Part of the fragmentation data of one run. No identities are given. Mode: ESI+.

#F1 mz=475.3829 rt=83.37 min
peaks = [(141.100,0.233),(149.120,0.103),(237.241,0.136),(239.064,0.278),(275.171,0.126),(279.183,0.239),(281.062,0.103),(302.348,0.238),(303.203,0.507),(313.211,0.104),(317.386,0.119),(321.400,0.292),(335.273,0.160),(337.296,0.156),(367.267,0.150),(388.825,0.183),(401.111,0.114),(415.358,0.233),(417.254,0.179),(419.298,0.458),(434.254,0.148),(457.448,1.000)]

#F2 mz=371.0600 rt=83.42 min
peaks = [(116.969,0.147),(118.985,0.021),(159.016,0.031),(195.038,1.000),(268.952,0.080),(311.000,0.107),(329.010,0.140),(353.047,0.045),(371.058,0.074)]

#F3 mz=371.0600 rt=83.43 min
peaks = [(129.053,0.052),(147.015,0.041),(161.030,0.023),(195.032,0.215),(203.074,0.034),(241.223,0.035),(259.177,0.128),(269.010,0.032),(294.998,0.114),(311.001,0.089),(329.026,1.000),(329.898,0.028),(353.054,0.184),(355.108,0.132)]

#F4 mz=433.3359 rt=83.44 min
peaks = [(98.985,0.524),(104.888,0.032),(120.876,0.035),(147.118,0.171),(149.025,1.000),(159.116,0.033),(208.856,0.034),(210.953,0.056),(215.141,0.039),(245.000,0.232),(273.044,0.031),(321.033,0.083),(377.096,0.058),(388.469,0.036)]

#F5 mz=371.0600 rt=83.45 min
peaks = [(128.996,0.032),(147.075,0.032),(195.004,0.197),(237.021,0.027),(259.101,0.130),(268.927,0.035),(294.938,0.101),(311.024,0.096),(328.959,1.000),(352.995,0.188),(355.052,0.108)]

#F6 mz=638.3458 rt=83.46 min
peaks = [(337.025,0.042),(338.032,0.029),(393.090,0.083),(394.094,0.068),(525.183,0.073),(526.189,0.281),(581.248,0.117),(582.251,1.000)]

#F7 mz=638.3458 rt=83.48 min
peaks = [(526.324,0.027),(581.354,0.133),(582.303,1.000),(583.488,0.054),(620.767,0.022),(621.407,0.133)]

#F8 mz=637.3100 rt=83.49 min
peaks = [(393.090,0.056),(525.184,0.196),(581.248,1.000),(637.311,0.388)]

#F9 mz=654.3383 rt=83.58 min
peaks = [(411.269,0.028),(598.114,0.075),(619.581,0.022),(636.691,0.158),(637.327,1.000),(638.268,0.068)]

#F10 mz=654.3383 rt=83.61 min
peaks = [(598.241,0.037),(635.538,0.038),(637.275,1.000),(638.221,0.032)]

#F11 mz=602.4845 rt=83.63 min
peaks = [(151.082,0.097),(179.144,0.083),(265.297,0.077),(339.194,0.090),(346.212,0.102),(353.256,0.108),(369.072,0.095),(396.087,0.078),(458.312,0.102),(471.307,0.077),(484.144,0.143),(538.858,0.077),(542.244,0.133),(543.422,0.150),(544.451,0.082),(555.358,0.184),(558.778,0.135),(566.657,0.129),(567.527,0.291),(584.477,0.981),(585.602,1.000),(594.129,0.080)]

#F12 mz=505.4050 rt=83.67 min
peaks = [(189.173,0.026),(235.179,0.037),(253.280,0.047),(255.223,0.036),(263.272,0.043),(283.329,0.039),(299.350,0.028),(361.365,0.066),(400.704,0.025),(431.296,0.101),(441.434,0.026),(444.446,0.037),(445.324,0.033),(447.146,0.026),(455.657,0.025),(469.427,0.064),(470.445,0.030),(477.564,0.032),(478.191,0.035),(487.432,0.461),(488.274,1.000),(496.933,0.041)]

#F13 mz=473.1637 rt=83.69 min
peaks = [(99.129,0.057),(116.969,0.160),(195.038,1.000),(216.035,0.070),(234.770,0.073),(237.085,0.444),(385.216,0.067),(403.740,0.055),(463.995,0.058),(467.025,0.061)]

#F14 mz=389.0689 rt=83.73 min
peaks = [(123.132,0.039),(137.065,0.036),(173.069,0.042),(195.030,0.066),(212.236,0.047),(219.120,0.041),(235.032,0.037),(241.149,0.082),(279.220,0.045),(282.118,0.042),(304.195,0.055),(314.205,0.120),(326.175,0.043),(327.313,0.091),(329.106,0.112),(331.291,0.058),(333.133,0.074),(347.134,0.053),(348.143,0.045),(366.693,0.065),(371.138,1.000),(372.193,0.395)]

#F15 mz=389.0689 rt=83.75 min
peaks = [(113.142,0.069),(167.086,0.046),(192.135,0.034),(195.063,0.049),(221.119,0.030),(262.284,0.035),(277.264,0.035),(279.159,0.049),(291.318,0.056),(295.099,0.070),(304.336,0.073),(323.026,0.043),(329.309,0.107),(331.217,0.029),(333.220,0.030),(346.379,0.038),(347.104,0.028),(354.241,0.084),(357.341,0.047),(369.140,0.053),(371.129,1.000),(372.291,0.313)]

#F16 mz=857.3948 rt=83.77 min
peaks = [(194.973,0.327),(443.536,0.295),(527.505,0.335),(552.598,0.214),(561.676,0.230),(573.376,0.305),(576.378,0.341),(587.427,0.281),(591.740,0.253),(601.602,0.379),(655.599,0.329),(714.703,0.221),(716.699,0.418),(719.726,0.242),(727.366,0.546),(797.112,0.680),(797.968,0.585),(807.830,0.251),(815.052,0.336),(822.422,0.237),(838.857,0.652),(839.909,1.000)]

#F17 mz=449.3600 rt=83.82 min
peaks = [(141.093,0.759),(142.141,0.703),(143.147,0.224),(149.080,0.111),(150.076,0.039),(150.863,0.053),(167.081,0.031),(192.088,0.036),(253.221,0.034),(289.186,0.424),(290.096,0.905),(291.192,1.000),(304.151,0.032),(308.185,0.283),(309.237,0.472),(349.332,0.060),(389.248,0.087),(391.218,0.067),(392.828,0.044),(431.373,0.184),(432.263,0.074),(433.199,0.036)]

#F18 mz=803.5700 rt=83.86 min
peaks = [(203.055,0.054),(204.053,0.106),(219.173,1.000),(220.149,0.527),(221.159,0.097),(329.269,0.049),(541.376,0.073),(561.411,0.091),(562.190,0.103),(577.303,0.045),(613.527,0.091),(618.241,0.049),(673.732,0.098),(674.494,0.071),(709.468,0.051),(730.472,0.118),(731.782,0.067),(757.486,0.050),(767.122,0.092),(768.058,0.051),(785.464,0.230),(786.552,0.552)]

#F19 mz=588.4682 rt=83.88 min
peaks = [(128.142,0.147),(145.189,0.096),(187.120,0.133),(275.967,0.132),(307.084,0.112),(370.296,0.203),(372.397,0.104),(383.373,0.176),(391.088,0.114),(401.143,0.125),(429.284,0.119),(457.303,0.102),(469.548,0.106),(470.441,0.135),(502.429,0.107),(513.296,0.094),(528.402,0.242),(532.175,0.125),(553.541,0.260),(570.581,1.000),(571.441,0.928),(572.092,0.110)]

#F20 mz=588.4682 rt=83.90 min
peaks = [(142.114,1.000),(246.277,0.122),(370.165,0.174),(379.226,0.168),(381.293,0.104),(397.329,0.127),(407.429,0.157),(421.514,0.107),(447.384,0.125),(452.488,0.096),(461.663,0.090),(483.259,0.115),(525.299,0.144),(526.466,0.206),(528.506,0.110),(532.270,0.121),(543.625,0.093),(545.957,0.157),(552.468,0.175),(553.319,0.216),(570.437,0.735),(571.578,0.752)]

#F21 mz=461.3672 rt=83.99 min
peaks = [(85.076,0.361),(99.072,0.443),(113.122,0.058),(140.107,0.030),(141.089,0.805),(148.969,0.134),(155.038,0.685),(167.064,0.035),(253.237,0.021),(289.057,1.000),(290.300,0.034),(303.051,0.811),(303.790,0.028),(307.172,0.522),(321.129,0.363),(322.040,0.024),(345.312,0.033),(397.416,0.028),(405.336,0.024),(425.230,0.030),(426.163,0.027),(443.352,0.192)]

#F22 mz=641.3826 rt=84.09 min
peaks = [(137.143,0.171),(194.956,1.000),(267.186,0.353),(283.277,0.292),(379.106,0.137),(385.456,0.168),(433.401,0.135),(447.220,0.168),(511.251,0.157),(517.532,0.165),(518.256,0.213),(537.394,0.180),(540.416,0.142),(565.451,0.153),(569.344,0.309),(581.305,0.161),(582.266,0.301),(585.247,0.181),(586.610,0.171),(622.484,0.363),(623.505,0.669),(624.336,0.884)]

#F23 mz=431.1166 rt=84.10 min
peaks = [(92.078,0.023),(98.985,1.000),(143.835,0.024),(160.869,0.027),(208.955,0.194),(210.951,0.083),(217.221,0.024),(311.297,0.041),(316.929,0.185),(320.926,0.026),(361.036,0.038),(413.080,0.290)]

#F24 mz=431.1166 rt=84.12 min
peaks = [(125.106,0.059),(141.107,0.041),(179.002,0.031),(208.987,0.100),(210.858,0.114),(237.051,0.841),(311.202,0.034),(318.926,0.547),(320.904,0.861),(342.196,0.049),(342.979,0.155),(366.934,0.072),(371.206,0.123),(375.188,0.427),(381.351,0.058),(388.332,0.038),(394.266,0.044),(395.244,0.070),(396.187,0.040),(399.217,0.035),(413.144,1.000),(414.165,0.087)]

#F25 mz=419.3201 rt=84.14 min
peaks = [(71.102,0.163),(85.078,0.236),(113.144,0.058),(127.039,0.879),(141.080,0.103),(149.007,0.198),(167.036,0.131),(195.099,0.119),(261.045,0.114),(275.090,1.000),(279.240,0.088),(289.026,0.256),(293.112,0.319),(345.245,0.114),(359.153,0.060),(361.252,0.084),(363.175,0.071),(375.304,0.049),(384.230,0.073),(392.009,0.061),(401.275,0.408),(402.168,0.139)]

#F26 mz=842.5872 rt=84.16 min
peaks = [(184.043,0.416),(267.108,0.160),(297.353,0.216),(314.207,0.190),(436.485,0.202),(492.529,0.284),(504.298,0.221),(531.616,0.187),(547.604,0.201),(585.569,0.564),(612.709,0.394),(626.769,0.164),(680.078,0.161),(718.392,0.153),(752.493,0.222),(757.869,0.249),(782.290,0.155),(795.682,0.234),(812.185,0.221),(824.106,1.000),(824.982,0.884),(825.689,0.486)]

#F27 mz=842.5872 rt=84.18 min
peaks = [(184.154,0.291),(422.710,0.202),(453.407,0.180),(487.571,0.227),(519.603,0.382),(528.626,0.220),(545.445,0.177),(571.544,0.165),(587.487,0.202),(594.467,0.234),(644.482,0.180),(660.747,0.203),(676.657,0.187),(712.440,0.174),(747.231,0.199),(756.651,0.286),(786.550,0.169),(787.513,0.194),(809.138,0.208),(824.184,1.000),(824.892,0.424),(826.161,0.431)]

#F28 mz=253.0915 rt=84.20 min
peaks = [(133.133,0.038),(139.089,0.053),(143.104,0.042),(149.101,0.043),(150.053,0.027),(151.126,0.094),(169.022,0.058),(171.118,0.058),(175.080,0.053),(177.028,0.078),(191.038,0.038),(192.966,1.000),(195.043,0.161),(196.135,0.037),(197.159,0.149),(210.949,0.736),(217.157,0.092),(217.929,0.027),(221.257,0.059),(225.133,0.079),(235.198,0.588),(236.003,0.082)]

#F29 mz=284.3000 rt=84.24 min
peaks = [(114.100,0.025),(124.107,0.023),(130.142,0.025),(150.174,0.021),(152.169,0.021),(156.138,0.021),(157.120,0.021),(158.176,0.151),(171.217,0.021),(185.169,0.026),(186.228,0.029),(200.233,0.022),(213.220,0.026),(214.217,0.032),(227.267,0.039),(228.228,0.038),(247.297,0.035),(248.250,0.125),(249.259,0.527),(266.228,0.336),(267.253,1.000),(267.989,0.024)]

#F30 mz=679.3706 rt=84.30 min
peaks = [(161.084,0.078),(253.191,0.071),(335.225,0.066),(336.354,0.103),(424.438,0.067),(471.304,0.106),(473.408,0.125),(478.052,0.141),(503.467,0.063),(527.465,0.094),(548.043,0.087),(559.566,0.078),(591.518,0.069),(606.525,0.068),(618.556,0.125),(619.608,0.257),(621.524,0.083),(623.449,0.314),(637.847,0.067),(644.533,0.098),(661.538,0.573),(662.560,1.000)]

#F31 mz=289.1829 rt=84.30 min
peaks = [(98.985,0.122),(106.087,0.114),(116.910,0.247),(118.981,0.042),(121.029,0.103),(125.001,0.106),(143.972,0.056),(144.942,0.108),(160.977,0.050),(162.974,0.109),(172.973,0.826),(173.974,0.071),(174.916,1.000),(190.983,0.082),(208.240,0.058),(224.967,0.067),(236.992,0.051),(266.074,0.051),(270.283,0.074),(271.209,0.074),(272.918,0.056)]

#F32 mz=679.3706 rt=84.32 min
peaks = [(255.135,0.062),(299.261,0.059),(315.157,0.051),(323.326,0.039),(325.169,0.058),(347.302,0.039),(367.315,0.045),(379.270,0.066),(535.441,0.039),(536.427,0.060),(549.334,0.051),(591.425,0.052),(597.755,0.043),(605.355,0.093),(607.430,0.043),(608.044,0.073),(623.530,0.075),(630.283,0.065),(641.706,0.042),(661.465,1.000),(662.464,0.689),(663.193,0.050)]

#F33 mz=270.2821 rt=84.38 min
peaks = [(158.141,1.000),(159.175,0.048),(174.047,0.024),(216.150,0.021),(224.255,0.038),(234.225,0.068),(235.071,0.043),(252.103,0.270),(253.177,0.175)]

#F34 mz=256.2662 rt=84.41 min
peaks = [(116.126,0.131),(123.120,0.082),(137.119,0.061),(154.017,0.075),(158.203,0.081),(168.137,0.150),(178.181,0.046),(180.034,0.386),(182.223,0.180),(185.187,0.051),(186.224,0.216),(196.199,0.423),(210.130,0.134),(211.247,0.103),(214.251,0.260),(220.257,0.177),(221.120,0.153),(224.241,0.302),(226.169,0.057),(228.162,0.141),(238.200,1.000),(239.229,0.875)]

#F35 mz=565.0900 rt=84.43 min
peaks = [(159.134,0.020),(215.121,0.026),(235.244,0.025),(241.189,0.044),(271.232,0.118),(279.196,0.070),(281.292,0.110),(309.374,0.157),(313.210,0.022),(327.262,0.037),(335.165,0.139),(371.006,0.437),(438.506,0.021),(453.254,0.104),(509.247,1.000),(546.544,0.056),(547.555,0.107),(548.366,0.135)]

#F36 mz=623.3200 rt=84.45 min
peaks = [(241.155,0.031),(271.214,0.045),(272.153,0.057),(280.194,0.045),(335.211,0.034),(336.238,0.103),(337.217,0.071),(361.193,0.093),(417.177,1.000),(429.226,0.073),(433.366,0.055),(434.243,0.079),(435.290,0.076),(455.217,0.029),(510.311,0.137),(511.268,0.264),(565.113,0.051),(566.323,0.227),(567.317,0.976),(568.264,0.048),(604.954,0.030),(606.469,0.069)]

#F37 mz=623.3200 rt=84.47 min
peaks = [(242.227,0.036),(271.160,0.067),(272.237,0.056),(273.246,0.061),(280.206,0.035),(335.245,0.056),(336.241,0.130),(337.266,0.041),(361.130,0.129),(417.153,1.000),(417.997,0.033),(429.127,0.105),(434.198,0.111),(435.250,0.074),(455.311,0.046),(510.289,0.134),(511.296,0.349),(566.173,0.236),(567.280,0.984),(568.099,0.058),(605.551,0.079),(614.953,0.064)]

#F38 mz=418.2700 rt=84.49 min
peaks = [(133.136,0.106),(165.072,0.291),(166.088,0.104),(187.193,0.203),(212.048,0.173),(223.061,0.098),(233.172,0.150),(237.131,0.200),(251.096,0.121),(341.233,0.246),(358.156,0.102),(359.149,0.292),(360.183,0.193),(361.093,0.102),(362.056,0.597),(375.697,0.099),(382.346,0.152),(383.463,0.136),(400.358,1.000),(401.487,0.107),(404.284,0.140),(418.275,0.649)]

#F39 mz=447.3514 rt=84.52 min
peaks = [(85.085,0.265),(99.050,0.198),(141.054,0.712),(148.922,0.053),(289.077,1.000),(307.099,0.369)]

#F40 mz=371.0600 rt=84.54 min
peaks = [(116.969,0.137),(118.985,0.023),(159.016,0.029),(192.900,0.021),(195.038,1.000),(268.952,0.080),(311.000,0.107),(329.010,0.143),(353.047,0.046),(371.058,0.076)]

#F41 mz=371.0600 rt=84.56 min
peaks = [(128.996,0.047),(147.015,0.027),(161.059,0.020),(195.015,0.212),(203.050,0.020),(237.033,0.021),(241.137,0.035),(259.159,0.114),(295.033,0.087),(310.999,0.086),(328.993,1.000),(353.059,0.192),(355.093,0.119)]

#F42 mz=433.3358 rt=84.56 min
peaks = [(98.985,0.500),(147.118,0.263),(149.025,1.000),(193.847,0.038),(206.105,0.037),(239.976,0.037),(245.000,0.231),(306.155,0.043),(317.316,0.034),(321.035,0.077),(358.965,0.041),(377.095,0.125)]

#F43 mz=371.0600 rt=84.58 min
peaks = [(129.011,0.038),(146.994,0.026),(195.016,0.203),(203.059,0.022),(237.148,0.023),(259.148,0.112),(268.931,0.031),(294.958,0.085),(311.005,0.083),(329.015,1.000),(353.058,0.167),(355.089,0.130)]

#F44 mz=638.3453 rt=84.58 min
peaks = [(337.025,0.041),(393.089,0.083),(394.094,0.057),(525.184,0.094),(526.188,0.268),(581.247,0.132),(582.251,1.000)]

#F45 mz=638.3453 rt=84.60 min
peaks = [(526.231,0.056),(581.195,0.164),(582.259,1.000),(583.187,0.043),(620.603,0.030),(621.378,0.109)]

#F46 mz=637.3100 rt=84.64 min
peaks = [(393.090,0.053),(525.184,0.189),(581.248,1.000),(637.310,0.354)]

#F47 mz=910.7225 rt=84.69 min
peaks = [(265.245,0.089),(350.337,0.054),(386.873,0.147),(443.422,0.196),(539.772,0.056),(599.610,0.159),(608.822,0.198),(614.415,0.057),(633.348,0.104),(641.365,0.114),(650.605,0.064),(692.422,0.187),(813.043,0.172),(825.526,0.069),(835.128,0.069),(850.557,0.166),(866.889,0.079),(892.816,1.000),(893.681,0.069)]

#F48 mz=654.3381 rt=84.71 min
peaks = [(619.562,0.024),(636.422,0.081),(637.365,1.000)]

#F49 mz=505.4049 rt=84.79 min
peaks = [(213.204,0.031),(227.270,0.039),(235.168,0.056),(237.191,0.049),(263.263,0.031),(281.131,0.049),(283.230,0.049),(284.136,0.041),(297.309,0.040),(309.245,0.042),(323.383,0.042),(349.430,0.028),(377.205,0.031),(393.152,0.047),(407.429,0.032),(418.333,0.030),(445.319,0.089),(447.414,0.046),(449.466,0.054),(478.318,0.104),(487.420,0.460),(488.348,1.000)]

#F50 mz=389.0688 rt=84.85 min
peaks = [(105.023,0.062),(108.051,0.057),(137.022,0.068),(195.247,0.080),(216.090,0.068),(225.088,0.067),(241.227,0.088),(251.288,0.056),(254.999,0.056),(269.114,0.112),(293.288,0.049),(304.344,0.095),(316.088,0.092),(329.254,0.124),(330.116,0.077),(342.263,0.047),(346.294,0.074),(352.371,0.054),(361.417,0.051),(370.711,0.157),(371.317,1.000),(372.330,0.521)]

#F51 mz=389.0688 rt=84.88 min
peaks = [(122.111,0.079),(159.083,0.051),(175.129,0.037),(183.167,0.038),(231.284,0.046),(237.215,0.051),(246.156,0.066),(251.283,0.035),(255.125,0.089),(277.184,0.055),(299.008,0.044),(304.227,0.083),(322.258,0.042),(331.121,0.073),(333.070,0.054),(340.250,0.057),(346.190,0.036),(353.380,0.084),(357.166,0.034),(370.458,0.264),(371.202,1.000),(372.237,0.400)]

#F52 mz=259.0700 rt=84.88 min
peaks = [(114.915,0.028),(150.148,0.006),(156.962,0.038),(177.046,0.007),(198.012,0.006),(217.020,0.061),(259.067,1.000)]

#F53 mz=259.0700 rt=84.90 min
peaks = [(101.125,0.071),(138.084,0.047),(143.080,0.045),(147.154,0.210),(149.032,0.095),(156.971,0.043),(175.137,0.058),(185.035,0.054),(189.085,0.055),(197.090,0.092),(199.188,0.223),(200.195,0.130),(201.179,0.151),(203.090,0.228),(217.040,0.425),(221.840,0.090),(223.096,0.072),(225.120,0.049),(227.211,0.482),(230.980,0.135),(241.204,1.000),(242.271,0.159)]

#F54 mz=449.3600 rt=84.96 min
peaks = [(100.121,0.191),(141.111,0.830),(142.118,0.763),(143.144,0.159),(148.983,0.080),(150.077,0.058),(246.186,0.030),(289.205,0.431),(290.160,0.687),(291.199,1.000),(307.336,0.110),(308.266,0.292),(309.196,0.387),(337.108,0.042),(389.243,0.081),(390.107,0.039),(393.457,0.050),(405.265,0.034),(408.279,0.035),(414.479,0.044),(431.422,0.442),(432.364,0.107)]

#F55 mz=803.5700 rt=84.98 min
peaks = [(184.131,0.136),(219.235,0.698),(220.237,1.000),(221.117,0.160),(450.136,0.132),(469.457,0.060),(546.692,0.086),(561.400,0.142),(569.315,0.068),(607.799,0.070),(627.518,0.104),(671.745,0.100),(674.380,0.087),(702.408,0.066),(709.052,0.078),(730.552,0.127),(741.608,0.062),(743.624,0.293),(744.392,0.101),(745.330,0.076),(785.608,0.855),(786.714,0.370)]

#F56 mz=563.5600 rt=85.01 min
peaks = [(237.210,0.273),(251.155,0.102),(255.171,0.292),(265.281,0.076),(281.014,0.061),(282.307,1.000),(283.137,0.090),(285.311,0.071),(293.229,0.349),(313.361,0.088),(327.206,0.209),(453.328,0.068),(503.564,0.148),(504.519,0.057),(505.592,0.056),(507.516,0.219),(518.759,0.059),(527.922,0.087),(545.504,0.552),(546.284,0.080),(547.035,0.594),(548.108,0.062)]

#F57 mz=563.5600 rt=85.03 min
peaks = [(165.081,0.057),(183.088,0.063),(227.198,0.076),(237.037,0.426),(277.245,0.085),(282.187,1.000),(283.336,0.120),(293.126,0.364),(296.208,0.082),(299.261,0.074),(313.354,0.126),(327.383,0.107),(420.872,0.077),(433.533,0.076),(437.379,0.072),(475.460,0.111),(489.455,0.090),(503.603,0.056),(507.588,0.313),(517.403,0.073),(545.610,0.324),(546.966,0.714)]

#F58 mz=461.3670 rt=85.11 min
peaks = [(83.071,0.064),(85.116,0.305),(99.135,0.345),(141.062,0.740),(149.022,0.170),(155.156,0.556),(167.073,0.054),(195.113,0.023),(255.114,0.043),(286.752,0.021),(289.034,1.000),(289.932,0.028),(293.275,0.022),(303.058,0.785),(307.206,0.467),(321.234,0.362),(405.335,0.050),(425.282,0.059),(426.226,0.025),(443.496,0.100)]

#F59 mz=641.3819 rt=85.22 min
peaks = [(169.187,0.105),(195.049,0.410),(257.229,0.105),(263.234,0.122),(283.353,0.117),(284.354,0.162),(311.235,0.145),(314.960,0.194),(407.378,0.171),(414.749,0.277),(424.019,0.165),(548.524,0.171),(553.205,0.093),(554.812,0.115),(577.536,0.101),(581.760,0.253),(585.408,0.124),(598.634,0.150),(622.729,0.111),(623.938,1.000),(624.821,0.348),(626.024,0.191)]

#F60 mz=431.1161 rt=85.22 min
peaks = [(98.985,1.000),(100.939,0.022),(132.027,0.025),(172.216,0.023),(174.150,0.028),(208.955,0.225),(210.951,0.100),(223.131,0.024),(251.755,0.034),(279.343,0.026),(299.052,0.029),(311.295,0.047),(316.929,0.200),(343.024,0.038),(361.028,0.076),(375.174,0.046),(413.080,0.393)]

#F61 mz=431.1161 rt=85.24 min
peaks = [(125.120,0.060),(141.073,0.060),(179.221,0.061),(195.143,0.049),(208.956,0.054),(237.124,1.000),(271.195,0.034),(283.070,0.084),(291.230,0.071),(311.364,0.047),(318.927,0.353),(320.896,0.662),(321.943,0.045),(341.066,0.065),(342.928,0.261),(371.212,0.075),(375.214,0.444),(389.295,0.045),(396.242,0.061),(411.292,0.034),(413.041,0.821),(414.140,0.094)]

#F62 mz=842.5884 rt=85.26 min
peaks = [(184.013,0.484),(395.385,0.598),(516.872,0.408),(534.559,0.404),(573.569,0.506),(585.648,0.798),(587.627,0.847),(612.461,0.500),(651.058,0.643),(667.667,0.485),(677.610,0.505),(739.399,0.474),(740.725,0.411),(754.705,0.626),(756.715,0.476),(782.146,0.810),(783.700,0.503),(805.219,0.410),(821.493,0.839),(823.669,0.547),(824.760,1.000),(825.756,0.705)]

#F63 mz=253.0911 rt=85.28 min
peaks = [(111.114,0.065),(123.100,0.063),(133.131,0.044),(139.064,0.067),(150.967,0.029),(155.175,0.035),(165.098,0.050),(169.138,0.042),(175.067,0.154),(177.086,0.128),(179.132,0.029),(192.981,1.000),(193.940,0.055),(194.990,0.251),(197.212,0.174),(207.197,0.064),(211.057,0.907),(217.277,0.073),(221.111,0.154),(223.250,0.034),(235.243,0.780),(236.213,0.074)]

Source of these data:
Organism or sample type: Mus musculus
Instrument: LTQ Orbitrap Velos
Preparation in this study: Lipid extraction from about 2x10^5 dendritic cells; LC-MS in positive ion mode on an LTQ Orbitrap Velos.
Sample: treatment: mock inoculum; material: dendritic cells; time: 12 h; method: lipidomics, positive mode, LTQ Orbitrap Velos
Title: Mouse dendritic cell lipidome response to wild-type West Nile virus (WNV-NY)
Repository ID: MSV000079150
